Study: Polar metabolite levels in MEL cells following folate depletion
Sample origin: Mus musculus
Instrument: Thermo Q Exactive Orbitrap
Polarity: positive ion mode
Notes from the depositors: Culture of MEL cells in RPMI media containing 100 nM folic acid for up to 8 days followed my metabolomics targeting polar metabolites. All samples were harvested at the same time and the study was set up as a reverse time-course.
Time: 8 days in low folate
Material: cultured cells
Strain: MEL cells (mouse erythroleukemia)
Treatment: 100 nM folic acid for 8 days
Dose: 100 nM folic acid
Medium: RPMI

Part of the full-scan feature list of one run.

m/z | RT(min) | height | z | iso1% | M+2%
781.303 | 19.18 | 3.0e5 | - | - | -
770.312 | 19.18 | 2.9e5 | - | - | -
877.746 | 19.18 | 2.7e5 | - | - | -
613.338 | 19.18 | 2.5e5 | 2 | 93 | -
602.348 | 19.18 | 2.4e5 | - | - | -
805.759 | 19.18 | 2.2e5 | - | - | -
532.832 | 19.18 | 2.2e5 | - | - | -
647.782 | 19.18 | 2.2e5 | - | - | -
594.832 | 19.18 | 2.1e5 | - | - | -
582.839 | 19.18 | 2.1e5 | - | - | -
792.294 | 19.18 | 2.1e5 | - | - | -
128.965 | 19.18 | 2.1e5 | - | - | -
941.718 | 19.18 | 2.0e5 | - | - | -
253.931 | 19.18 | 1.9e5 | - | - | -
624.830 | 19.18 | 1.6e5 | - | - | -
359.922 | 19.18 | 1.6e5 | - | - | -
414.849 | 19.18 | 1.4e5 | - | - | -
70.316 | 19.18 | 1.3e5 | - | - | -
591.358 | 19.18 | 1.3e5 | - | - | -
462.877 | 19.18 | 1.0e5 | - | - | -
394.365 | 19.18 | 7.7e4 | - | - | -
455.864 | 19.20 | 6.1e5 | - | - | -
778.829 | 19.20 | 5.9e5 | - | - | -
413.873 | 19.20 | 5.0e5 | - | - | -
926.784 | 19.20 | 4.8e5 | - | - | -
835.756 | 19.20 | 4.0e5 | - | - | -
908.746 | 19.20 | 3.5e5 | - | - | -
711.755 | 19.20 | 3.5e5 | - | - | -
168.938 | 19.20 | 3.1e5 | - | - | -
506.873 | 19.20 | 3.1e5 | - | - | -
675.339 | 19.20 | 3.1e5 | - | - | -
168.953 | 19.20 | 2.9e5 | - | - | -
656.832 | 19.20 | 2.8e5 | - | - | -
846.746 | 19.20 | 2.5e5 | - | - | -
413.266 | 19.20 | 2.4e5 | - | - | -
865.284 | 19.20 | 2.4e5 | 2 | 110 | -
571.347 | 19.20 | 2.3e5 | - | - | -
919.737 | 19.20 | 2.3e5 | - | - | -
128.942 | 19.20 | 2.3e5 | - | - | -
382.904 | 19.20 | 2.3e5 | - | - | -
444.851 | 19.20 | 1.9e5 | - | - | -
498.830 | 19.20 | 1.9e5 | - | - | -
644.839 | 19.20 | 1.8e5 | - | - | -
761.293 | 19.20 | 1.6e5 | 2 | 144 | -
356.913 | 19.20 | 1.4e5 | - | - | -
141.138 | 19.20 | 1.4e5 | - | - | -
329.890 | 19.20 | 1.4e5 | - | - | -
292.876 | 19.20 | 1.3e5 | - | - | -
531.330 | 19.20 | 1.2e5 | - | - | -
433.882 | 19.20 | 8.9e4 | - | - | -
169.004 | 19.20 | 7.8e4 | - | - | -
536.165 | 19.20 | 7.0e4 | - | - | -
380.854 | 19.21 | 7.8e4 | - | - | -
663.847 | 19.23 | 6.5e5 | - | - | -
169.949 | 19.23 | 6.3e5 | - | - | -
625.801 | 19.23 | 3.9e5 | - | - | -
751.773 | 19.23 | 3.7e5 | - | - | -
812.303 | 19.23 | 3.5e5 | - | - | -
834.286 | 19.23 | 3.1e5 | - | - | -
686.830 | 19.23 | 2.9e5 | - | - | -
717.330 | 19.23 | 2.4e5 | - | - | -
887.266 | 19.23 | 2.4e5 | - | - | -
340.903 | 19.23 | 1.7e5 | - | - | -
498.357 | 19.23 | 1.6e5 | 2 | 63 | -
616.814 | 19.23 | 1.4e5 | - | - | -
235.013 | 19.23 | 1.4e5 | - | - | -
546.793 | 19.23 | 1.3e5 | - | - | -
414.374 | 19.23 | 1.1e5 | - | - | -
341.049 | 19.23 | 7.0e4 | - | - | -
436.342 | 19.23 | 6.9e4 | - | - | -
542.321 | 19.23 | 1.9e5 | - | - | -
128.992 | 19.25 | 5.3e5 | - | - | -
976.665 | 19.25 | 1.6e5 | - | - | -
292.908 | 19.25 | 8.2e4 | - | - | -
319.894 | 19.25 | 7.8e4 | - | - | -
793.765 | 19.27 | 3.5e5 | - | - | -
444.873 | 19.27 | 3.3e5 | - | - | -
739.312 | 19.27 | 3.2e5 | - | - | -
781.804 | 19.27 | 1.6e5 | - | - | -
360.890 | 19.27 | 1.3e5 | - | - | -
214.090 | 19.27 | 1.1e5 | - | - | -
360.922 | 19.27 | 9.4e4 | - | - | -
75.200 | 19.27 | 9.3e4 | - | - | -
442.875 | 19.27 | 7.1e4 | - | - | -
424.834 | 19.27 | 7.0e4 | - | - | -
467.842 | 19.27 | 6.3e4 | - | - | -
296.051 | 19.27 | 6.2e4 | - | - | -
128.963 | 19.30 | 3.1e5 | - | - | -
168.953 | 19.30 | 2.2e5 | - | - | -
708.311 | 19.30 | 2.2e5 | - | - | -
210.196 | 19.30 | 1.6e5 | - | - | -
518.365 | 19.30 | 1.2e5 | - | - | -
784.745 | 19.30 | 1.2e5 | - | - | -
261.130 | 19.30 | 1.2e5 | - | - | -
158.154 | 19.30 | 1.1e5 | - | - | -
718.831 | 19.30 | 1.1e5 | - | - | -
611.868 | 19.30 | 1.0e5 | - | - | -
753.744 | 19.30 | 9.4e4 | - | - | -
446.814 | 19.30 | 8.9e4 | - | - | -
524.836 | 19.30 | 7.2e4 | - | - | -
